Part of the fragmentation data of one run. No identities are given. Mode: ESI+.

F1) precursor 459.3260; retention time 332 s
m/z: 135.1170,149.0942,245.0683,263.0741,275.1643,353.1942,365.1546,369.1944,387.2051,390.2151,399.0718,457.2544,457.3104,459.3261
abundance: 1,1,1,1,1,1,1,1,1,1,1,3,12,100

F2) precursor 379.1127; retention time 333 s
m/z: 133.1001,149.0576,163.1102,197.0570,215.1236,223.1325,229.0759,247.0959,308.9053,319.1826,377.1884,377.2261,377.2640,379.1133
abundance: 3,4,2,2,2,2,2,2,2,2,8,11,3,100

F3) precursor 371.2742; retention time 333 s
m/z: 95.0856,105.0323,147.0421,149.0598,197.0104,245.0659,283.1528,301.1656,335.1866,353.1957,354.2011,369.1999,369.2576,371.2742
abundance: 3,3,2,3,2,3,2,3,2,4,2,3,13,100

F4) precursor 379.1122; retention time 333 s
m/z: 105.0345,125.0979,149.0571,193.1218,209.1171,215.1239,233.0698,245.0716,247.0807,353.2001,371.2077,377.1926,377.2249,379.1136
abundance: 7,4,7,4,4,6,4,6,5,5,4,11,21,100

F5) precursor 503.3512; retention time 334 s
m/z: 107.0853,109.1015,135.1161,163.0724,245.0690,263.0797,381.1400,399.1507,417.1577,435.1681,500.3134,501.2799,501.3318,503.3508
abundance: 1,1,1,1,1,1,1,1,2,1,1,4,11,100

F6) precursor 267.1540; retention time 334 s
m/z: 95.0477,95.0833,105.0685,107.0818,133.0993,171.0316,199.0635,215.0231,215.0591,217.0717,249.1464,265.1429,265.1853,267.1543
abundance: 6,5,8,5,6,6,5,9,6,7,24,8,7,100

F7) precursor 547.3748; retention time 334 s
m/z: 125.0963,171.1011,189.1112,217.1429,227.1254,233.0751,245.1373,307.0929,337.1026,359.2387,387.2350,433.2890,545.3532,547.3766
abundance: 2,1,2,1,2,2,1,2,5,1,2,1,13,100

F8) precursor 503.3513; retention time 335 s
m/z: 245.0626,261.1073,263.0754,345.2016,381.1402,399.1487,400.1516,417.1584,418.1663,435.1685,500.3227,501.2791,501.3328,503.3513
abundance: 1,1,1,1,1,3,1,4,1,1,1,4,10,100

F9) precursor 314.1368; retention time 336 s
m/z: 97.1008,105.0322,125.0957,149.0584,150.0616,171.0324,189.0388,209.0480,213.0414,227.0568,231.0519,245.0679,249.0614,263.0783
abundance: 7,41,8,100,10,6,6,7,11,18,19,35,8,16

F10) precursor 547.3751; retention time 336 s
m/z: 125.0942,189.1119,217.1408,227.1229,233.0775,337.1008,338.1082,359.2432,387.2346,431.2700,433.2847,544.3289,545.3493,547.3768
abundance: 2,1,1,1,1,4,1,1,1,1,1,1,12,100

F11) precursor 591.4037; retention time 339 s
m/z: 125.0954,171.1015,189.1136,227.1273,245.1354,337.1028,377.1906,379.1114,446.3282,588.3454,588.3828,589.3353,589.3879,591.4037
abundance: 1,2,1,2,1,3,1,1,1,1,1,4,14,100

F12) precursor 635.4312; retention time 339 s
m/z: 227.1259,245.1375,321.1647,322.1746,337.1013,371.2101,379.1172,387.2307,451.1637,632.3439,632.4041,633.3611,633.4125,635.4300
abundance: 2,1,3,1,3,2,1,1,1,1,1,4,10,100

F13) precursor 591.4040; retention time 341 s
m/z: 125.0955,171.0989,189.1130,227.1245,233.0763,245.1357,337.1021,351.1754,351.2081,379.1148,387.2350,589.3304,589.3885,591.4039
abundance: 1,1,2,2,2,2,3,1,1,1,2,4,17,100

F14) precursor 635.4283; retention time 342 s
m/z: 125.0948,227.1253,319.1833,321.1646,322.1710,323.2187,335.1829,337.1011,365.1334,387.2350,632.3739,633.3579,633.4147,635.4288
abundance: 1,2,1,3,1,1,1,5,1,1,1,7,20,100

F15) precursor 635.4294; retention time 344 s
m/z: 227.1255,317.1735,319.1881,323.2202,337.1022,365.1326,437.1890,438.1955,451.2269,453.1755,632.3314,632.4130,633.4130,635.4286
abundance: 2,1,1,1,3,1,4,1,1,1,1,2,22,100

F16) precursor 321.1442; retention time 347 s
m/z: 97.1014,107.0837,123.1162,125.0944,171.0323,189.0410,201.0392,209.0463,227.0565,245.0679,246.0714,263.0779,264.0814,301.0930
abundance: 9,9,10,15,7,21,6,12,48,100,10,65,6,9

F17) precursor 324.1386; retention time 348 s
m/z: 81.0699,93.0699,115.0377,123.1157,155.0299,171.0321,189.0417,215.0231,227.0594,245.0678,246.0707,259.1671,263.0769,277.1372
abundance: 43,16,33,85,100,24,22,16,34,90,26,20,45,45

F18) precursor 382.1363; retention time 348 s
m/z: 81.0692,107.0828,115.0383,176.9919,195.0059,213.0350,214.0383,245.0655,259.0893,335.1445,353.1963,355.1817,379.2343,382.1318
abundance: 10,8,7,13,9,100,8,9,7,21,11,11,7,52

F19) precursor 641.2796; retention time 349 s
m/z: 227.1253,263.0766,277.1378,324.1387,337.1018,337.2311,338.1041,371.2087,453.1746,454.1762,471.1850,638.3973,639.3259,641.2789
abundance: 80,31,18,31,66,18,18,17,82,17,36,18,21,100

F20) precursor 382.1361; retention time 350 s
m/z: 123.1146,135.0781,213.0342,227.0571,245.0679,259.0852,335.1432,337.1684,353.1978,355.1756,379.2426,380.2093,380.2414,382.1337
abundance: 10,5,100,5,6,8,18,7,7,8,7,5,6,52

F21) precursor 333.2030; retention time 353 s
m/z: 95.0846,105.0333,107.0829,123.1159,133.0982,149.0582,217.0705,229.0718,231.0884,245.0688,247.0847,273.0973,331.1843,333.2007
abundance: 24,28,14,14,13,74,18,14,12,11,31,19,32,100

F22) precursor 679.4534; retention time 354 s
m/z: 335.2171,337.1000,363.1165,365.1327,365.1862,365.2265,366.1366,367.2046,369.1925,371.2091,381.1279,676.4193,677.4355,679.4541
abundance: 2,8,2,16,2,3,3,8,2,2,2,2,12,100

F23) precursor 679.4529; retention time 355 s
m/z: 335.2164,337.1014,338.1045,363.1166,363.2104,365.1320,365.1947,365.2247,366.1363,366.2285,367.2060,619.2188,677.4366,679.4539
abundance: 2,39,8,5,3,49,4,6,10,2,7,2,15,100

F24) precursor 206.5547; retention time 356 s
m/z: 56.9679,77.0383,95.0474,105.0338,106.0345,117.0000,160.9888,178.9998,196.9749,197.0097,198.0107
abundance: 5,15,14,100,8,8,30,65,4,82,6

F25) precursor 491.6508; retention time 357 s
m/z: 105.0323,149.0578,150.0612,178.9994,197.0096,215.0200,267.0508,285.0608,334.0926,335.0952,371.0760,389.0858,475.1011,476.1047
abundance: 42,65,7,5,8,10,8,9,100,14,15,9,36,10

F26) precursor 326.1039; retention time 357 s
m/z: 77.0383,95.0477,105.0323,106.0361,149.0576,150.0613,181.0319,199.0423,200.0444,207.0474,225.0568,303.0692
abundance: 3,5,82,6,100,8,5,14,3,3,9,4

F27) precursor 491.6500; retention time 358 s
m/z: 105.0323,149.0577,150.0610,178.9992,197.0096,215.0197,267.0506,285.0609,334.0924,335.0950,371.0758,389.0860,475.1008,476.1042
abundance: 45,69,7,6,8,10,8,9,100,14,16,10,37,10

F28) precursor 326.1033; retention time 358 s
m/z: 95.0486,105.0322,106.0353,149.0576,150.0609,181.0321,199.0421,207.0472,225.0573,303.0669
abundance: 4,77,5,100,7,6,14,5,8,6

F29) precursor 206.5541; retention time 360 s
m/z: 56.9670,77.0390,95.0463,105.0328,106.0372,116.9999,160.9895,178.9992,197.0095,202.0134
abundance: 7,20,18,98,8,14,24,73,100,7

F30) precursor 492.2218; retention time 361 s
m/z: 105.0324,149.0578,150.0611,178.9991,197.0097,215.0199,267.0506,285.0610,334.0927,335.0952,371.0761,389.0860,475.1013,476.1044
abundance: 44,67,6,5,8,9,8,9,100,10,15,10,36,9

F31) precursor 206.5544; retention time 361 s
m/z: 77.0384,95.0481,105.0335,106.0388,116.9993,150.9843,160.9902,178.9980,180.0008,197.0097,198.0140
abundance: 17,15,100,9,11,6,28,55,6,99,5

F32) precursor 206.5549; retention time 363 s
m/z: 77.0390,84.9590,95.0484,105.0333,106.0353,116.9986,141.0202,155.0341,156.0898,159.0309,160.9895,178.9997,189.0403,197.0099
abundance: 15,11,13,100,9,11,6,7,5,5,31,45,7,88

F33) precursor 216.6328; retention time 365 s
m/z: 77.0387,95.0485,105.0327,147.0851,155.0343,160.9890,171.0290,173.0459,179.0000,182.1237,187.1145,189.0422,197.0099,215.0197
abundance: 11,11,69,11,11,24,12,11,47,10,12,15,73,100

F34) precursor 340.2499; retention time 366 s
m/z: 81.0689,105.0333,121.1009,149.0577,163.0742,179.0027,181.0575,227.0601,237.1014,263.0790,337.0990,338.1042,338.2412,340.2509
abundance: 5,26,6,14,18,5,5,5,5,6,9,100,8,33

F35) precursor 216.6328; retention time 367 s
m/z: 77.0389,95.0484,105.0333,106.0377,155.0352,157.0187,160.9888,175.0255,178.9992,180.0018,189.0418,197.0094,198.0117,215.0203
abundance: 11,10,50,5,5,4,20,5,37,4,7,75,8,100

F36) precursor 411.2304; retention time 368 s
m/z: 119.0822,133.1008,159.1164,215.0187,233.0728,243.0887,247.0833,261.0974,355.2108,371.1853,373.2240,389.1985,391.2346,411.2307
abundance: 3,2,2,5,3,4,8,5,7,3,10,3,4,100

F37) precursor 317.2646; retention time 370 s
m/z: 81.0697,83.0845,93.0684,95.0847,105.0321,107.0837,109.0999,123.1150,125.0952,133.1004,135.1150,149.0577,150.0618,155.1409
abundance: 10,5,6,12,40,6,12,5,5,6,8,100,10,5

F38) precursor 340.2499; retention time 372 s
m/z: 105.0328,121.0274,160.9885,163.0723,178.9996,197.0088,215.0192,247.0813,337.1050,337.1989,337.2299,338.1042,338.2362,340.2509
abundance: 65,22,12,32,14,26,36,14,12,25,19,100,71,89

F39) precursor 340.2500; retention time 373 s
m/z: 95.0500,105.0327,163.0739,215.0207,245.0687,247.0847,313.1650,337.1024,337.2037,337.2322,338.1030,338.2003,338.2350,340.2502
abundance: 10,48,43,10,12,17,14,11,11,11,100,11,75,67

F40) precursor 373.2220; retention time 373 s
m/z: 105.0309,109.0998,149.0571,229.0762,233.0683,247.0847,279.2311,311.1827,329.1979,351.2021,355.2099,371.1787,371.2732,373.2220
abundance: 10,8,65,8,22,12,9,7,7,7,15,16,100,29

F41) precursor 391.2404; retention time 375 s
m/z: 105.0320,149.0572,215.0568,229.0728,233.0663,245.0670,247.0822,261.0966,263.0793,311.1905,367.1758,387.1499,389.2267,391.2399
abundance: 6,18,14,8,30,10,18,8,7,9,9,8,16,100

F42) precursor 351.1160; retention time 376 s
m/z: 81.0689,197.0450,205.0729,211.0592,215.0564,229.0690,233.0663,245.0671,247.0836,311.1854,329.1945,349.1974,349.2267,351.1166
abundance: 9,10,9,10,39,29,56,7,42,22,13,19,13,100

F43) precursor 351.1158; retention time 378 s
m/z: 105.0306,133.0992,207.1000,215.0202,215.0562,229.0701,233.0663,247.0831,311.1851,329.1933,333.2031,349.1957,349.2309,351.1158
abundance: 2,2,2,2,4,6,5,10,9,9,3,7,7,100

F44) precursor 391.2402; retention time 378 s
m/z: 119.0468,149.0576,163.0735,233.0662,247.0806,277.0019,311.1828,329.1973,369.1324,369.1893,387.1493,389.2314,389.2606,391.2415
abundance: 6,11,9,7,8,6,6,12,6,6,17,9,9,100

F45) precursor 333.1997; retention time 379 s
m/z: 98.9754,105.0312,119.0489,149.0577,150.0624,164.0772,197.0100,215.0191,217.0701,229.0688,233.0669,247.0811,331.1809,333.1981
abundance: 5,29,5,100,13,6,5,6,6,7,9,11,18,48

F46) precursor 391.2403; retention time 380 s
m/z: 149.0571,163.0728,233.0669,245.0686,247.0792,263.0798,311.1818,329.1953,343.1772,351.1747,387.1459,389.1968,389.2251,391.2412
abundance: 4,7,3,5,3,3,4,5,3,3,9,3,4,100

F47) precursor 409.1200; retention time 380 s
m/z: 108.0426,245.0621,247.0824,365.1678,369.1367,369.1875,371.2047,387.1473,388.1556,405.1562,406.1624,407.1439,407.2354,409.1212
abundance: 9,8,8,11,10,11,9,23,8,54,11,14,20,100

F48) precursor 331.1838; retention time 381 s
m/z: 91.0536,105.0317,119.0469,149.0575,150.0585,163.0729,164.0788,193.1199,217.0725,233.0705,247.0826,311.1833,329.1942,331.1846
abundance: 6,34,49,100,8,62,5,4,3,4,4,8,11,27

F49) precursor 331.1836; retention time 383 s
m/z: 105.0321,109.0996,119.0487,149.0572,150.0622,163.0724,165.0849,193.1176,215.0233,229.0699,245.0645,311.1825,329.1891,331.1832
abundance: 32,8,12,80,13,19,6,12,6,7,8,11,15,100

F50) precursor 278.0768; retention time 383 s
m/z: 95.0484,105.0328,113.0575,118.9994,137.0130,145.0152,149.0578,160.9879,163.0258,178.9983,181.0350,197.0098,215.0193,267.0479
abundance: 10,88,12,12,10,23,30,17,46,42,24,65,100,12

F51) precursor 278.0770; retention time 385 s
m/z: 95.0483,105.0320,118.9985,145.0153,149.0578,160.9895,163.0251,178.9991,181.0373,197.0095,215.0188,216.0241,234.9490,267.0534
abundance: 11,100,8,19,37,16,33,35,22,51,77,9,9,9

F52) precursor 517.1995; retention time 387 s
m/z: 105.0324,113.0581,149.0576,150.0609,193.0836,515.2991,515.3568
abundance: 11,4,100,10,5,8,14

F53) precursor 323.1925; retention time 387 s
m/z: 109.0037,136.9976,155.0077,167.0831,195.0768,211.0690,223.0721
abundance: 12,100,13,6,8,4,7

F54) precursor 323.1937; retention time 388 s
m/z: 91.0528,98.9823,109.0029,110.9846,136.9981,138.9773,155.0090,156.9876,167.0829,195.0764,223.0724,227.0577,251.0671,321.2390
abundance: 6,5,10,6,100,16,7,19,16,15,16,6,9,9

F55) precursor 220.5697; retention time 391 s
m/z: 77.0379,95.0483,105.0327,106.0379,116.9982,150.9821,160.9893,178.9991,197.0092,198.0128,203.0535,215.0192,216.0224,217.0708
abundance: 9,18,83,4,7,4,20,51,76,5,4,100,10,5

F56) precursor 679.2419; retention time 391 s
m/z: 335.2144,337.0998,337.2303,338.1031,365.1309,366.1338
abundance: 4,100,5,21,75,18

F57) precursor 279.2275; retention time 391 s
m/z: 79.0526,81.0706,91.0530,93.0688,95.0838,105.0323,107.0832,109.0998,160.9891,178.9980,197.0088,215.0192,216.0187,273.1289
abundance: 13,26,16,16,34,11,13,13,15,48,100,98,9,10

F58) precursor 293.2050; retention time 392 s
m/z: 81.0710,105.0668,107.0811,121.0964,125.0585,133.0985,138.0521,160.9881,178.9994,182.0404,197.0081,215.0188,215.0590,263.0830
abundance: 7,9,8,7,10,8,7,26,55,8,58,100,6,7

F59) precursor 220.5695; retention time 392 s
m/z: 56.9658,77.0382,95.0463,105.0332,106.0354,116.9998,160.9887,178.9989,184.0033,197.0086,198.0139,202.0145,215.0196,216.0231
abundance: 3,12,12,84,5,5,21,53,4,65,4,4,100,8

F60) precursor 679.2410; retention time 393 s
m/z: 337.0993,338.1024,365.1307,366.1341
abundance: 100,21,69,16

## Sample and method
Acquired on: impact
Run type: blank
Method: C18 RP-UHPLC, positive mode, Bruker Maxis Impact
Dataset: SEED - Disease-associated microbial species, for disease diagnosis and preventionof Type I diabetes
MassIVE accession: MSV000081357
